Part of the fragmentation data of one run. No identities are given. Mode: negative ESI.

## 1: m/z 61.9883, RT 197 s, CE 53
major (over 20%): m/z 61.9883

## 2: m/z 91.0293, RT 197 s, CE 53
major (over 20%): m/z 91.0293
minor (up to 20%): m/z 57.5676 58.9085

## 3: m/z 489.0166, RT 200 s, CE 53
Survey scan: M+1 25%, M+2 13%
major (over 20%): m/z 70.7728 91.9766 132.8197 335.1125 388.7312

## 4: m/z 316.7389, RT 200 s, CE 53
major (over 20%): m/z 126.9064 316.7401
minor (up to 20%): m/z 163.1250 223.8826

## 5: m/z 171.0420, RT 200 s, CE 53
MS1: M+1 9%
major (over 20%): m/z 62.0579 91.9730 100.0415 140.8578

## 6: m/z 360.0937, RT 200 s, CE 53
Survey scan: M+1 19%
major (over 20%): m/z 61.9882 70.9419 91.9770 272.0146 296.8459 301.9225

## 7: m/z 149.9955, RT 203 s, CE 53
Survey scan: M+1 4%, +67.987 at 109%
major (over 20%): m/z 65.0773 71.8815 91.9743 105.1431 106.0062 149.9957

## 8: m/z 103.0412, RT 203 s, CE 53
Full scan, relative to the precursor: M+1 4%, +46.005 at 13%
major (over 20%): m/z 59.0137 103.0411
minor (up to 20%): m/z 57.0345 73.0295

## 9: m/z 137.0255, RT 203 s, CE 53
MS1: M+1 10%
major (over 20%): m/z 93.0354
minor (up to 20%): m/z 65.0396 79.9578 137.0261

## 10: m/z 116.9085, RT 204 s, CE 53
major (over 20%): m/z 71.0501 73.0298 99.9267
minor (up to 20%): m/z 55.9204

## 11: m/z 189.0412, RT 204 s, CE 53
major (over 20%): m/z 68.9983 71.9338 91.9723 99.0098 115.9220 129.0207 189.0419

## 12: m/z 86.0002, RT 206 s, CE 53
major (over 20%): m/z 86.0002
minor (up to 20%): m/z 53.2673 60.3189 62.7931 68.7129 75.1934

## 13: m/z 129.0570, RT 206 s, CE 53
major (over 20%): m/z 53.8961 68.3290 71.3607 72.6360 84.9436 88.1639 93.6160 101.3511 105.2057 115.6619 120.5706

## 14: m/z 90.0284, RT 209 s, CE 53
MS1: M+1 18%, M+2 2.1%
major (over 20%): m/z 90.0285
minor (up to 20%): m/z 72.0171 78.0485

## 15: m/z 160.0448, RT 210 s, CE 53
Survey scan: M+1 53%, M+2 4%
major (over 20%): m/z 58.0069 58.0297 61.9662 91.9724 91.9775

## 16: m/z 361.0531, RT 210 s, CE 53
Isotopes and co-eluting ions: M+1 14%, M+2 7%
major (over 20%): m/z 160.0654 161.0732 195.0607 275.0168
minor (up to 20%): m/z 50.9189 57.9755 79.9579 80.9659 88.0628 92.9712 134.0623 146.0498 194.0325 241.0294 349.3757 361.0562

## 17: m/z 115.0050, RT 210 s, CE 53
major (over 20%): m/z 62.4069 63.5594 66.7988 71.0139

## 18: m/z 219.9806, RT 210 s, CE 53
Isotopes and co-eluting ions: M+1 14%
major (over 20%): m/z 93.0355 94.0388 138.0291
minor (up to 20%): m/z 96.0432 98.9568 140.0340 219.9801

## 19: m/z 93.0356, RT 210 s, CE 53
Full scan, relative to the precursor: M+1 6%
major (over 20%): m/z 93.0355
minor (up to 20%): m/z 65.0145 65.0396 75.0244

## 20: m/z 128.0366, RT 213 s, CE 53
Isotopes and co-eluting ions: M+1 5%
major (over 20%): m/z 128.0367
minor (up to 20%): m/z 82.0302 84.0460 91.9750

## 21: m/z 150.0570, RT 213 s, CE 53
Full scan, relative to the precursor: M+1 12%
major (over 20%): m/z 93.0354 150.0570
minor (up to 20%): m/z 65.0397 118.0314

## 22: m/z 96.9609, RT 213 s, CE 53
major (over 20%): m/z 79.9578 96.9612

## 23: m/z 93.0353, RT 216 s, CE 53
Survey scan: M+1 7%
major (over 20%): m/z 93.0354
minor (up to 20%): m/z 65.0396 75.0244

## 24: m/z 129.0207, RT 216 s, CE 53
major (over 20%): m/z 67.0007 68.9982 71.0140 84.9436 91.9730 99.0095 113.9976

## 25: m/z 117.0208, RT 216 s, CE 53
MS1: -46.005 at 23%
major (over 20%): m/z 73.0297 99.9271
minor (up to 20%): m/z 71.0502 117.0210

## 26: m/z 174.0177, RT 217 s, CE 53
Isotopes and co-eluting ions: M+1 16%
major (over 20%): m/z 79.9578 94.0390
minor (up to 20%): m/z 68.0634 95.0077 106.8741

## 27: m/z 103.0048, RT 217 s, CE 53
major (over 20%): m/z 57.0343 59.0138
minor (up to 20%): m/z 58.9871 61.9882

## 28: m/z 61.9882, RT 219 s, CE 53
major (over 20%): m/z 61.9883

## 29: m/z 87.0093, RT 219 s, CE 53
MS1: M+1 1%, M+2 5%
major (over 20%): m/z 74.7030 78.4518 87.0094

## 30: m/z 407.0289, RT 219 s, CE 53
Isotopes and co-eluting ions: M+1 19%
major (over 20%): m/z 53.8312 58.6755 76.2628 91.9747 93.0355 138.2156 233.5340 271.6309 311.1602

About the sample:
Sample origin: Rattus norvegicus
Acquired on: Thermo Q Exactive Orbitrap
This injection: time: 3 weeks treatment; treatment: vehicle (saline); health: control (group housed); material: serum; chromatography: HILIC; SeQuant ZIC-HILIC (150 x 2.1mm,5um); group: Control
Data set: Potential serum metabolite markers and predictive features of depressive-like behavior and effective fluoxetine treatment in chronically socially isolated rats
